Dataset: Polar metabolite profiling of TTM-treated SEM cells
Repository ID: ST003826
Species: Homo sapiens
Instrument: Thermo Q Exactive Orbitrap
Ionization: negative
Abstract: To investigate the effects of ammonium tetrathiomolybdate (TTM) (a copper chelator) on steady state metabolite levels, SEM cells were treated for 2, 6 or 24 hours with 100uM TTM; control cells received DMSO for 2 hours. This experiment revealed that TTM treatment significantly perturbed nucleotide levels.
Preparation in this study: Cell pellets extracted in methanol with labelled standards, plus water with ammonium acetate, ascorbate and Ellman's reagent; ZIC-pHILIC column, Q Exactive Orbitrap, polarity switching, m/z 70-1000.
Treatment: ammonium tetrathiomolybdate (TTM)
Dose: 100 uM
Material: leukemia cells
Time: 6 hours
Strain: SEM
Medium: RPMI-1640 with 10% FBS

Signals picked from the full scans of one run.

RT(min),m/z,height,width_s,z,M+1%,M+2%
6.63,302.051,2.5e5,7,-,-,-
6.65,205.035,2.1e6,32,-,-,-
6.65,127.003,1.2e6,21,-,-,-
6.65,409.079,1.1e6,12,-,-,-
6.65,275.995,1.1e6,12,-,-,-
6.65,217.052,1.1e6,8,-,-,-
6.65,187.041,8.3e5,6,-,-,-
6.65,183.029,7.4e5,19,-,-,-
6.65,220.046,7.2e5,14,-,-,-
6.65,242.066,6.8e5,30,-,-,-
6.65,389.053,6.5e5,17,-,-,-
6.65,379.978,6.1e5,60,-,-,-
6.65,322.996,5.6e5,13,-,-,-
6.65,292.010,5.4e5,12,-,-,-
6.65,357.046,5.0e5,38,-,-,-
6.65,137.035,5.0e5,39,-,-,-
6.65,286.056,4.1e5,42,-,-,-
6.65,143.071,4.0e5,43,-,-,-
6.65,375.074,3.7e5,20,-,-,-
6.65,371.062,3.5e5,6,-,-,-
6.65,328.067,3.4e5,9,-,-,-
6.65,125.035,3.0e5,7,-,-,-
6.65,236.077,2.7e5,9,-,-,-
6.67,162.040,3.5e6,14,-,-,-
6.67,331.066,2.8e6,22,1,12,13
6.67,237.061,1.9e6,14,-,-,-
6.67,277.056,1.8e6,43,-,-,-
6.67,421.079,1.4e6,10,-,-,-
6.67,168.030,1.2e6,23,-,-,-
6.67,479.084,8.1e5,19,-,-,-
6.67,153.019,7.5e5,42,-,-,-
6.67,139.003,7.4e5,12,-,-,-
6.67,102.019,6.8e5,9,-,-,-
6.67,245.066,6.4e5,17,-,-,-
6.67,256.046,5.8e5,16,-,-,-
6.67,95.014,4.9e5,14,-,-,-
6.67,268.046,4.8e5,20,-,-,-
6.67,183.041,4.6e5,14,-,-,-
6.67,380.985,4.5e5,46,-,-,-
6.67,129.055,4.4e5,87,-,-,-
